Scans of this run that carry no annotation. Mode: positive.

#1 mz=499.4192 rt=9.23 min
mz | RA %
--- | ---
83.090 | 34
97.098 | 22
105.000 | 30
123.006 | 23
143.047 | 25
189.166 | 22
289.181 | 26
475.403 | 28
482.401 | 26
499.418 | 100

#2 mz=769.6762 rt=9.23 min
mz | RA %
--- | ---
178.999 | 24
194.992 | 14
196.973 | 9
267.089 | 10
435.274 | 7
436.278 | 6
451.306 | 5
766.524 | 9
767.714 | 5
769.672 | 100

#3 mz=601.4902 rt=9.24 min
mz | RA %
--- | ---
123.130 | 19
164.985 | 33
165.161 | 22
459.257 | 25
469.290 | 21
470.295 | 24
528.479 | 32
543.482 | 20
599.430 | 79
601.484 | 100

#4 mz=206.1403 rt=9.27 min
mz | RA %
--- | ---
84.033 | 72
105.040 | 61
163.097 | 69
164.122 | 100
165.123 | 84
166.118 | 70
179.137 | 67
182.976 | 88
188.127 | 79
189.133 | 58

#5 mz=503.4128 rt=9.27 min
mz | RA %
--- | ---
105.003 | 19
113.132 | 19
147.016 | 17
241.217 | 33
261.255 | 24
279.253 | 20
483.491 | 21
501.420 | 39
501.487 | 36
503.418 | 100

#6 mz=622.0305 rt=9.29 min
mz | RA %
--- | ---
238.164 | 10
391.980 | 12
407.271 | 11
477.964 | 9
541.011 | 10
552.409 | 9
619.453 | 14
619.524 | 10
620.500 | 14
622.032 | 100

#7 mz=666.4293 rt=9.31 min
mz | RA %
--- | ---
383.137 | 32
392.328 | 19
435.351 | 22
439.205 | 40
495.268 | 49
551.327 | 63
601.367 | 25
607.387 | 100
608.393 | 62
629.350 | 22

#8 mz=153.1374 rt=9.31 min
mz | RA %
--- | ---
110.070 | 14
134.033 | 10
153.139 | 100

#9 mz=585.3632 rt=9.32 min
mz | RA %
--- | ---
297.179 | 2
312.169 | 6
313.183 | 33
314.185 | 4
345.154 | 29
346.149 | 6
514.457 | 3
538.543 | 3
583.450 | 4
585.363 | 100

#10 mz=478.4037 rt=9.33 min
mz | RA %
--- | ---
82.990 | 100
83.087 | 9
113.133 | 6
125.135 | 6
153.167 | 5
251.174 | 34
292.197 | 8
418.364 | 6
419.363 | 39
462.461 | 6

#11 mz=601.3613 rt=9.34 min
mz | RA %
--- | ---
94.067 | 20
179.181 | 33
195.000 | 22
197.993 | 19
228.998 | 19
267.090 | 22
291.175 | 27
329.181 | 20
598.458 | 34
601.353 | 100

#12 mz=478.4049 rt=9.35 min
mz | RA %
--- | ---
82.988 | 100
97.100 | 35
153.168 | 25
231.216 | 24
251.180 | 43
252.187 | 27
418.946 | 32
419.364 | 38
420.366 | 38
475.406 | 29

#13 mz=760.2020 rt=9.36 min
mz | RA %
--- | ---
223.065 | 50
267.000 | 33
281.049 | 77
299.057 | 59
341.025 | 32
355.068 | 100
356.072 | 44
357.064 | 26
371.101 | 49
760.195 | 74

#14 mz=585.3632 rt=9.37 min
mz | RA %
--- | ---
263.196 | 5
312.169 | 20
313.184 | 43
345.153 | 25
346.168 | 6
353.337 | 6
357.212 | 5
418.268 | 5
473.313 | 5
585.365 | 100

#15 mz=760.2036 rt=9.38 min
mz | RA %
--- | ---
223.061 | 40
267.001 | 59
281.051 | 49
299.063 | 36
341.013 | 35
355.069 | 100
356.067 | 45
371.103 | 71
372.104 | 34
760.201 | 60

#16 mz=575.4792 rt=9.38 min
mz | RA %
--- | ---
123.116 | 18
136.078 | 21
146.139 | 19
515.462 | 44
516.459 | 52
517.454 | 19
573.387 | 18
573.480 | 18
573.532 | 32
575.476 | 100

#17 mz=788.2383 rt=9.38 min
mz | RA %
--- | ---
175.137 | 14
195.003 | 14
227.993 | 11
251.184 | 11
267.005 | 15
355.070 | 14
371.103 | 27
372.098 | 11
447.421 | 12
788.234 | 100

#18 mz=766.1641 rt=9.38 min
mz | RA %
--- | ---
283.043 | 6
355.076 | 6
356.072 | 7
357.061 | 5
372.107 | 6
373.095 | 6
762.186 | 5
763.191 | 8
764.210 | 8
766.155 | 100

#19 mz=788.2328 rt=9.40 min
mz | RA %
--- | ---
285.011 | 13
299.064 | 13
300.089 | 11
372.090 | 12
413.255 | 10
532.022 | 9
769.657 | 9
772.097 | 12
786.727 | 10
788.226 | 100

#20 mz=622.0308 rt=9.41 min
mz | RA %
--- | ---
176.115 | 16
247.935 | 16
349.968 | 17
391.985 | 15
540.015 | 16
553.366 | 13
578.978 | 12
618.602 | 15
619.421 | 12
622.032 | 100

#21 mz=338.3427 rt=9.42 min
mz | RA %
--- | ---
83.087 | 17
95.087 | 15
161.106 | 12
207.209 | 12
212.198 | 11
254.278 | 12
267.158 | 16
279.207 | 11
321.311 | 13
338.344 | 100

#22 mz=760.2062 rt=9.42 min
mz | RA %
--- | ---
223.060 | 63
265.022 | 41
266.995 | 39
281.051 | 59
299.061 | 40
355.073 | 75
356.072 | 75
371.105 | 100
372.105 | 44
760.203 | 60

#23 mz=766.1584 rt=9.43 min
mz | RA %
--- | ---
80.051 | 10
167.181 | 11
207.043 | 9
281.053 | 19
355.065 | 8
356.067 | 15
357.069 | 12
373.097 | 11
374.107 | 9
766.155 | 100

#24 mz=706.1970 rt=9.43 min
mz | RA %
--- | ---
233.170 | 9
283.050 | 11
286.008 | 10
301.056 | 8
372.097 | 13
374.092 | 11
638.531 | 8
646.368 | 12
647.363 | 9
706.190 | 100

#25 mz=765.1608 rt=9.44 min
mz | RA %
--- | ---
282.063 | 7
287.010 | 9
299.069 | 9
355.071 | 7
356.080 | 12
371.096 | 10
372.100 | 7
762.191 | 8
763.221 | 8
765.150 | 100

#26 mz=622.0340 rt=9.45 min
mz | RA %
--- | ---
155.181 | 8
220.213 | 9
251.046 | 12
289.937 | 11
341.092 | 7
478.978 | 12
511.259 | 17
567.315 | 9
620.437 | 7
622.032 | 100

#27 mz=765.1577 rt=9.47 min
mz | RA %
--- | ---
178.995 | 38
197.010 | 24
356.070 | 34
357.061 | 35
389.250 | 36
433.286 | 28
477.258 | 25
601.499 | 41
763.201 | 25
765.158 | 100

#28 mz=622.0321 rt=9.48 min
mz | RA %
--- | ---
289.980 | 12
311.327 | 12
455.199 | 13
456.982 | 13
459.260 | 12
477.988 | 13
478.953 | 13
540.017 | 16
620.399 | 12
622.027 | 100

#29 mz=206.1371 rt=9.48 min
mz | RA %
--- | ---
102.054 | 14
111.095 | 2
163.129 | 7
170.114 | 12
206.139 | 100

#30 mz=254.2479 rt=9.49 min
mz | RA %
--- | ---
145.075 | 12
199.092 | 16
238.082 | 9
254.250 | 100

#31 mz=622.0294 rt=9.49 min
mz | RA %
--- | ---
102.986 | 13
114.093 | 12
124.091 | 13
289.216 | 15
308.214 | 11
386.974 | 12
510.291 | 13
558.020 | 15
619.633 | 19
622.031 | 100

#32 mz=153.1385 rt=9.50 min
mz | RA %
--- | ---
112.052 | 17
112.089 | 13
153.140 | 100

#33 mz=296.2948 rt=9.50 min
mz | RA %
--- | ---
123.115 | 22
161.074 | 16
254.284 | 35
260.240 | 6
296.299 | 100

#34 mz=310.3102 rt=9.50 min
mz | RA %
--- | ---
177.166 | 23
268.309 | 15
269.176 | 17
310.313 | 100

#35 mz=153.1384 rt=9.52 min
mz | RA %
--- | ---
110.081 | 11
110.100 | 10
153.141 | 100

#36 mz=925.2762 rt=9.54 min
mz | RA %
--- | ---
341.017 | 19
355.071 | 57
356.069 | 17
357.065 | 15
371.099 | 49
372.101 | 41
445.118 | 22
922.012 | 100
923.008 | 33
925.285 | 15

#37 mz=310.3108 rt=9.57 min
mz | RA %
--- | ---
111.115 | 48
124.032 | 60
128.148 | 15
157.120 | 43
165.087 | 53
203.126 | 38
228.167 | 58
264.224 | 30
269.304 | 66
308.299 | 100

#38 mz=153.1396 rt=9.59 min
mz | RA %
--- | ---
112.072 | 27
153.136 | 100

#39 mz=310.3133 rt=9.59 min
mz | RA %
--- | ---
111.118 | 6
205.123 | 11
237.109 | 8
270.066 | 11
291.147 | 10
308.109 | 9
310.313 | 100

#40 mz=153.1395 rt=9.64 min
mz | RA %
--- | ---
125.086 | 13
153.140 | 100

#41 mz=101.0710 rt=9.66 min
mz | RA %
--- | ---
100.081 | 12
101.003 | 9
101.069 | 100
101.096 | 5

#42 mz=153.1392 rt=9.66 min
mz | RA %
--- | ---
152.090 | 30
152.113 | 21
153.068 | 27
153.089 | 12
153.114 | 41
153.138 | 100

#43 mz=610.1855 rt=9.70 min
mz | RA %
--- | ---
221.084 | 15
239.093 | 9
266.993 | 12
281.054 | 14
299.063 | 12
326.967 | 10
355.068 | 86
356.069 | 21
400.982 | 10
610.182 | 100

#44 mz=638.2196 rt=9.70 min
mz | RA %
--- | ---
97.078 | 27
255.971 | 11
324.208 | 14
329.165 | 10
356.072 | 10
408.318 | 12
579.551 | 14
594.607 | 12
594.988 | 12
638.212 | 100

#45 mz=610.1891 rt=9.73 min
mz | RA %
--- | ---
221.083 | 12
239.097 | 19
266.998 | 11
282.046 | 9
291.304 | 9
355.076 | 17
355.120 | 12
356.072 | 27
357.066 | 15
610.187 | 100

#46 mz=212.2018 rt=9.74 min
mz | RA %
--- | ---
211.188 | 24
212.201 | 100

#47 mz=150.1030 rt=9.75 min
mz | RA %
--- | ---
108.059 | 25
150.099 | 100

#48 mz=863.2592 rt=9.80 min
mz | RA %
--- | ---
112.073 | 48
160.097 | 38
184.087 | 40
198.183 | 100
201.112 | 56
373.075 | 36
439.208 | 38
495.307 | 34
535.345 | 36
763.773 | 41

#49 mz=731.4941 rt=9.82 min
mz | RA %
--- | ---
439.206 | 8
496.263 | 6
607.387 | 11
609.379 | 6
663.451 | 20
686.437 | 86
687.442 | 100
688.448 | 42
689.451 | 8
731.488 | 32

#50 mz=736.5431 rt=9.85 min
mz | RA %
--- | ---
383.141 | 18
439.200 | 21
495.263 | 66
551.329 | 36
608.395 | 27
663.456 | 79
664.462 | 21
666.468 | 25
733.497 | 24
736.540 | 100

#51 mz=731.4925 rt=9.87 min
mz | RA %
--- | ---
327.077 | 9
439.197 | 5
663.450 | 7
685.434 | 9
686.434 | 65
687.441 | 100
688.441 | 22
728.472 | 6
729.765 | 5
731.489 | 43

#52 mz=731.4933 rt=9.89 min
mz | RA %
--- | ---
125.086 | 8
383.136 | 9
412.362 | 9
439.206 | 9
607.390 | 11
663.442 | 10
686.435 | 60
687.441 | 100
688.444 | 41
731.486 | 68

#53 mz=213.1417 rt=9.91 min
mz | RA %
--- | ---
111.037 | 23
111.115 | 22
145.048 | 14
170.188 | 22
177.081 | 15
195.126 | 15
196.129 | 15
197.090 | 14
211.116 | 16
213.142 | 100

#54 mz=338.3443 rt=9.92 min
mz | RA %
--- | ---
99.116 | 100
160.994 | 19
191.064 | 58
254.258 | 74
267.044 | 88
291.102 | 47
321.350 | 49
322.321 | 63
336.332 | 85

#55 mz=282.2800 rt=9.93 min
mz | RA %
--- | ---
212.143 | 8
220.977 | 5
221.154 | 4
221.274 | 2
240.275 | 7
241.119 | 9
241.156 | 8
241.269 | 6
280.255 | 11
282.276 | 100

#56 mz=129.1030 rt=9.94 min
mz | RA %
--- | ---
128.044 | 9
128.087 | 17
129.038 | 11
129.101 | 100

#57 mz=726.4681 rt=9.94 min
mz | RA %
--- | ---
685.434 | 100
686.440 | 46
687.442 | 12
726.463 | 8

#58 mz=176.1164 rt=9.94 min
mz | RA %
--- | ---
133.087 | 18
133.932 | 12
160.083 | 5
162.022 | 2
176.119 | 100

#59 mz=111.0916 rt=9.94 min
mz | RA %
--- | ---
99.860 | 4
111.091 | 100

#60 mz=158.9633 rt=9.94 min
mz | RA %
--- | ---
90.974 | 100
101.020 | 8

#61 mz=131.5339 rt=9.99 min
mz | RA %
--- | ---
78.999 | 34
90.900 | 33
101.033 | 40
111.019 | 100
113.963 | 55
115.961 | 64
117.965 | 41
121.974 | 38
126.954 | 33
129.968 | 37

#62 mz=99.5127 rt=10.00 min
mz | RA %
--- | ---
77.997 | 11
79.995 | 16
82.995 | 12
84.995 | 12
87.005 | 15
88.004 | 100
89.000 | 44
96.987 | 13
97.009 | 87
98.001 | 28

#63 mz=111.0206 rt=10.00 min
mz | RA %
--- | ---
77.998 | 31
87.004 | 68
88.004 | 12
89.002 | 20
91.006 | 12
96.009 | 11
97.010 | 38
99.012 | 48
100.013 | 30
111.020 | 100

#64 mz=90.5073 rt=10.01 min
mz | RA %
--- | ---
77.996 | 13
79.000 | 14
79.997 | 15
81.939 | 8
82.016 | 10
83.998 | 12
87.003 | 100
88.004 | 49
88.023 | 9

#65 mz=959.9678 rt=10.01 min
mz | RA %
--- | ---
144.000 | 67
204.959 | 61
250.938 | 65
338.916 | 89
391.897 | 70
587.141 | 79
649.647 | 63
806.868 | 100
842.140 | 65
924.714 | 61

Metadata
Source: Homo sapiens
Instrument: maXis
Preparation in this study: Saliva extracted with methanol-water (4:1); reverse-phase C18 LC-MS/MS, positive electrospray ionisation, maXis QTOF; features processed with MZmine2 and GNPS.
Study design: Saliva from children with severe dental caries and caries-free children was profiled by untargeted LC-MS/MS to check whether small-molecule profiles differ with oral health status. The results were compared with biosynthetic gene clusters predicted from oral metagenomes.
Sample: clinical group: healthy, caries free; material: saliva; dentition stage: Primary; method: C18 reverse phase, ESI positive, maXis; extract: methanol-water (4:1)
Data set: Children Saliva
Accession: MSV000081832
